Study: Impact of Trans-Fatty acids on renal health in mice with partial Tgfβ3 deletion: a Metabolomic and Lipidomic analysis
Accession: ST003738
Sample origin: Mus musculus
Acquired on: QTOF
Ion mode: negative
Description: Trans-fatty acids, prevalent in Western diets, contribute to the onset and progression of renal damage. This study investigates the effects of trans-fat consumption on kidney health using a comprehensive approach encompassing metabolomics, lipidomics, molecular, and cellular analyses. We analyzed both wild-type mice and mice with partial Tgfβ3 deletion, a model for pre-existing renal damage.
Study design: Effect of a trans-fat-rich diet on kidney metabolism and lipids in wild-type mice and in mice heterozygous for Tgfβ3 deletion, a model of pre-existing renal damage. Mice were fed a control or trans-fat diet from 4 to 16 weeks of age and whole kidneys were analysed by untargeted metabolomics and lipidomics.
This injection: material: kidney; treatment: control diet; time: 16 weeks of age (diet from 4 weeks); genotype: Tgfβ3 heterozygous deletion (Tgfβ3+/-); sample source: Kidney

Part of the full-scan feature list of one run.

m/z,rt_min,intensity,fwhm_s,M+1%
819.542,14.15,1.5e3,39,-
1031.528,14.15,1.3e3,35,-
974.490,14.15,1.3e3,38,-
209.928,14.15,1.1e3,57,-
447.977,14.15,8.8e2,20,-
868.544,14.16,2.5e3,19,-
810.556,14.16,2.1e3,34,54
1013.050,14.16,2.1e3,12,129
1006.519,14.16,1.4e3,37,-
1098.507,14.16,8.8e2,21,-
892.086,14.18,1.2e3,61,73
854.523,14.18,1.1e3,12,-
1014.536,14.18,9.5e2,13,-
254.936,14.20,1.2e3,21,-
210.949,14.20,1.2e3,18,-
859.557,14.21,2.8e3,22,-
295.992,14.21,9.1e2,14,-
934.451,14.23,3.2e3,12,48
804.479,14.23,2.3e3,34,-
1002.440,14.23,1.5e3,13,58
381.984,14.23,1.2e3,46,-
798.560,14.23,1.0e3,19,-
166.041,14.23,9.1e2,64,-
933.446,14.25,2.9e3,12,-
758.499,14.25,2.4e3,37,-
836.555,14.25,2.2e3,30,-
249.980,14.25,1.5e3,11,-
299.937,14.25,1.1e3,25,-
806.571,14.25,9.7e2,7,-
376.927,14.25,9.2e2,49,-
815.503,14.25,9.1e2,9,-
327.234,14.25,8.9e2,11,-
159.982,14.25,8.8e2,24,-
125.873,14.26,3.0e3,53,-
672.497,14.26,2.0e3,12,-
986.466,14.26,1.1e3,14,80
1001.435,14.26,1.0e3,13,-
952.498,14.26,9.2e2,51,-
970.496,14.26,9.1e2,36,-
992.481,14.28,2.2e3,32,57
918.478,14.28,2.0e3,16,72
199.899,14.28,1.3e3,27,-
1000.504,14.28,1.1e3,38,-
911.527,14.28,1.1e3,36,-
928.558,14.28,9.6e2,15,-
944.562,14.30,2.6e3,22,63
759.503,14.30,1.2e3,41,-
888.449,14.30,1.2e3,13,66
951.497,14.30,9.5e2,43,-
845.547,14.31,1.8e3,23,-
673.500,14.31,8.8e2,10,-
225.007,14.33,1.5e3,33,-
352.860,14.35,9.7e2,30,-
914.457,14.36,9.5e2,14,65
969.489,14.38,1.5e3,28,-
863.506,14.38,1.2e3,21,-
898.503,14.40,1.6e3,27,68
886.511,14.40,1.2e3,6,-
877.501,14.40,1.0e3,17,-
1030.455,14.40,9.1e2,20,-
895.476,14.41,2.1e3,26,60
926.498,14.41,2.0e3,32,79
962.467,14.41,1.7e3,23,-
834.626,14.41,1.3e3,15,-
951.457,14.41,1.1e3,11,-
941.477,14.41,9.9e2,4,-
862.500,14.43,2.3e3,28,-
912.518,14.43,1.6e3,46,53
864.447,14.43,1.4e3,22,57
725.442,14.43,1.4e3,18,-
892.539,14.43,1.2e3,37,-
978.440,14.45,2.1e3,18,53
1046.428,14.45,1.1e3,21,-
946.493,14.45,9.9e2,28,70
1037.476,14.46,1.3e3,32,-
1012.543,14.46,9.9e2,29,-
963.472,14.46,9.9e2,20,-
894.479,14.48,2.6e3,26,-
956.514,14.48,2.2e3,62,-
942.940,14.48,9.3e2,53,-
108.989,14.48,8.8e2,6,-
851.493,14.48,8.8e2,24,-
762.563,14.50,2.9e3,34,-
968.485,14.50,2.3e3,27,-
977.435,14.50,1.6e3,24,-
720.545,14.50,1.1e3,30,-
744.367,14.50,1.0e3,18,-
754.396,14.50,1.0e3,13,-
941.515,14.50,9.9e2,19,-
795.546,14.51,1.6e3,62,49
699.443,14.51,1.1e3,13,-
928.490,14.51,1.1e3,40,-
1105.463,14.51,9.0e2,26,-
1038.479,14.51,9.0e2,29,-
976.503,14.53,1.9e3,30,59
831.528,14.53,1.4e3,17,-
176.949,14.53,9.8e2,87,-
1060.465,14.53,9.3e2,37,-
982.520,14.55,2.9e3,64,64
864.503,14.55,1.3e3,33,-
1029.521,14.55,1.3e3,31,-
989.550,14.55,1.2e3,29,56
904.533,14.55,1.0e3,31,-
1036.471,14.55,9.8e2,26,-
915.537,14.56,3.3e3,31,42
763.568,14.56,1.6e3,33,-
955.508,14.58,3.2e3,31,-
830.524,14.58,2.7e3,35,-
828.094,14.58,2.2e3,40,-
893.548,14.58,1.2e3,24,-
849.557,14.58,1.0e3,32,-
252.996,14.58,9.6e2,31,-
1014.040,14.60,1.5e3,12,48
850.490,14.60,1.4e3,31,-
294.182,14.61,8.9e2,131,-
965.547,14.63,1.1e3,28,-
991.036,14.65,3.3e3,12,115
988.548,14.65,2.1e3,36,-
1044.489,14.65,1.1e3,49,57
962.138,14.65,1.1e3,97,-
1056.535,14.66,9.0e2,21,-
728.523,14.68,1.6e3,13,-
893.446,14.68,1.6e3,13,-
960.430,14.68,1.4e3,13,53
254.935,14.68,1.0e3,66,-
878.494,14.68,1.0e3,8,-
880.494,14.68,9.4e2,14,-
126.881,14.68,8.9e2,24,-
950.476,14.70,2.0e3,13,65
860.503,14.70,1.3e3,21,58
299.937,14.70,1.2e3,35,-
327.234,14.70,1.1e3,17,-
1005.522,14.70,1.0e3,36,-
876.475,14.71,1.6e3,12,-
959.425,14.71,1.2e3,13,-
145.897,14.71,9.2e2,70,-
892.442,14.73,3.2e3,13,-
891.436,14.73,3.1e3,13,-
964.542,14.73,2.1e3,74,-
797.528,14.73,1.3e3,45,-
859.532,14.73,1.0e3,10,-
865.578,14.75,2.3e3,17,31
902.585,14.75,1.7e3,22,67
877.472,14.75,1.5e3,15,-
831.521,14.75,1.1e3,14,-
944.461,14.75,1.1e3,14,80
226.026,14.75,9.3e2,77,-
210.949,14.75,9.2e2,26,-
846.436,14.76,1.9e3,19,79
734.499,14.76,1.3e3,36,55
869.554,14.78,3.6e3,17,-
835.563,14.78,2.7e3,19,-
1004.045,14.78,1.2e3,10,-
243.889,14.78,9.7e2,13,-
248.966,14.78,9.4e2,42,-
820.508,14.80,2.1e3,17,50
844.525,14.80,1.1e3,11,-
134.865,14.81,9.3e2,93,-
867.436,14.83,3.6e3,15,-
926.479,14.83,2.2e3,15,63
884.494,14.83,2.1e3,23,-
1004.543,14.83,1.5e3,13,-
935.428,14.83,1.3e3,19,-
1027.532,14.83,9.0e2,14,-
852.477,14.85,2.2e3,16,-
303.233,14.85,1.5e3,18,-
885.486,14.85,9.7e2,5,-
1004.421,14.85,9.4e2,12,-
853.470,14.86,1.7e3,17,-
822.439,14.86,1.4e3,15,49
936.431,14.88,1.7e3,14,-
700.523,14.88,1.7e3,25,-
786.562,14.88,1.7e3,27,-
904.484,14.88,9.5e2,17,-
899.466,14.88,9.1e2,12,-
977.532,14.90,2.2e3,25,55
1014.533,14.90,1.6e3,52,-
806.986,14.93,9.0e2,36,-
241.058,14.95,2.1e3,109,-
785.514,14.95,1.7e3,27,-
787.567,14.95,9.5e2,20,-
999.536,14.95,9.4e2,30,-
1050.504,14.96,1.3e3,62,-
1035.526,14.96,9.9e2,21,-
830.507,14.96,9.5e2,7,81
1016.507,14.98,1.2e3,24,-
922.547,15.00,1.1e3,24,-
973.557,15.01,3.1e3,34,-
1013.528,15.01,2.5e3,34,-
1040.540,15.01,2.0e3,40,71
984.491,15.01,1.6e3,22,-
884.588,15.01,1.1e3,15,-
796.527,15.03,2.1e3,46,-
1009.539,15.03,1.2e3,42,-
1052.469,15.03,1.0e3,20,-
985.470,15.05,2.0e3,24,-
1002.518,15.05,1.1e3,36,-
950.555,15.05,9.8e2,39,66
1021.521,15.06,2.8e3,25,69
966.537,15.06,2.2e3,38,74
